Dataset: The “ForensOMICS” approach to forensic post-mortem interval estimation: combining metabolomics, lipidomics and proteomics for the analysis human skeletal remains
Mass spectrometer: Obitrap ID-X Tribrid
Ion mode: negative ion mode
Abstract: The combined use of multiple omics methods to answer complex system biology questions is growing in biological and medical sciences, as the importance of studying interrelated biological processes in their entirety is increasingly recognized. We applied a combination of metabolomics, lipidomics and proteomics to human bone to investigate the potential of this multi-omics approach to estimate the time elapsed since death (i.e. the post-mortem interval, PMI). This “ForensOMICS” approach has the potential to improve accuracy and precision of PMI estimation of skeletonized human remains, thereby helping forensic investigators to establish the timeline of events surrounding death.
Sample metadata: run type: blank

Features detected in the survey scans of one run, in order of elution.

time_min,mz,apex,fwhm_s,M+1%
7.84,972.659,2.9e4,18,-
7.84,728.386,2.7e4,7,-
7.84,694.538,2.3e4,14,-
7.84,739.535,2.1e4,2,-
7.85,663.844,2.6e4,3,-
7.85,730.328,2.4e4,3,-
7.85,453.924,3.7e4,11,-
7.86,683.504,3.4e4,13,-
7.86,859.578,3.0e4,9,-
7.86,887.462,2.1e4,3,-
7.87,870.631,2.1e4,6,-
7.87,844.413,3.9e4,17,-
7.87,385.937,2.9e4,19,-
7.87,711.361,2.6e4,5,-
7.87,792.608,2.5e4,7,-
7.87,842.471,2.3e4,15,-
7.88,790.403,3.5e4,5,-
7.88,545.456,2.2e4,4,-
7.89,395.944,2.1e4,30,-
7.89,447.255,2.0e4,14,-
7.90,672.857,2.1e4,15,-
7.91,710.363,3.9e4,7,-
7.91,788.783,2.7e4,5,-
7.91,774.798,2.1e4,6,-
7.91,634.888,2.5e4,9,-
7.91,604.456,2.2e4,4,-
7.91,930.612,2.1e4,2,-
7.92,751.499,2.8e4,4,-
7.92,511.883,2.4e4,2,-
7.92,495.360,2.0e4,6,-
7.94,370.159,2.5e4,14,-
7.95,611.381,2.1e4,12,-
7.96,696.781,2.4e4,5,-
7.96,656.820,2.2e4,3,-
7.96,522.912,2.0e4,4,-
7.96,626.796,2.3e4,13,-
7.96,490.822,2.0e4,9,-
7.96,579.161,2.3e4,5,-
7.97,598.852,2.1e4,9,-
7.97,834.654,2.2e4,3,-
7.98,753.408,2.3e4,20,-
7.98,711.361,2.1e4,3,-
7.99,520.848,2.1e4,14,-
7.99,757.461,2.6e4,2,-
7.99,597.427,2.4e4,4,-
7.99,773.376,2.8e4,13,-
7.99,807.427,2.4e4,3,-
7.99,842.471,2.1e4,5,-
7.99,770.449,2.0e4,2,-
8.00,690.390,2.5e4,15,-
8.00,788.782,2.2e4,3,-
8.00,684.506,2.0e4,4,-
8.00,377.243,3.9e4,11,-
8.00,657.886,2.4e4,4,-
8.00,824.542,2.2e4,10,-
8.01,607.456,3.2e4,5,-
8.01,601.376,2.7e4,14,-
8.02,792.608,2.2e4,5,-
8.02,572.342,2.1e4,14,-
8.02,694.784,2.1e4,3,-
8.02,394.889,2.1e4,8,-
8.02,842.565,2.1e4,5,-
8.03,790.403,3.1e4,10,-
8.03,895.652,2.5e4,3,-
8.04,774.798,2.3e4,5,-
8.04,491.932,2.0e4,4,-
8.04,506.860,2.5e4,16,-
8.04,661.400,2.5e4,4,-
8.04,833.452,2.4e4,12,-
8.04,491.316,2.3e4,2,-
8.04,850.815,2.2e4,8,-
8.05,833.564,3.0e4,9,-
8.05,827.584,2.8e4,2,-
8.05,867.589,2.2e4,15,-
8.05,489.324,2.1e4,4,-
8.05,571.334,2.0e4,1,-
8.05,581.432,4.0e4,3,-
8.05,697.408,2.9e4,26,-
8.05,911.677,2.5e4,5,-
8.05,776.812,2.5e4,28,-
8.05,520.390,2.2e4,5,-
8.05,757.545,2.1e4,3,-
8.05,711.360,2.0e4,5,-
8.06,944.621,2.4e4,8,-
8.06,860.843,2.3e4,2,-
8.06,807.428,2.3e4,5,-
8.07,397.087,3.0e4,4,-
8.07,937.626,2.8e4,6,-
8.07,690.389,2.6e4,8,-
8.07,377.294,2.2e4,3,-
8.07,579.161,2.1e4,3,-
8.07,692.851,2.3e4,9,-
8.07,645.381,2.2e4,2,-
8.08,595.856,2.5e4,18,-
8.08,840.785,2.2e4,5,-
8.09,604.869,3.6e4,3,-
8.09,845.634,2.2e4,6,-
8.10,579.870,2.3e4,8,-
8.10,630.883,2.2e4,14,-
8.11,1212.297,3.2e4,4,-
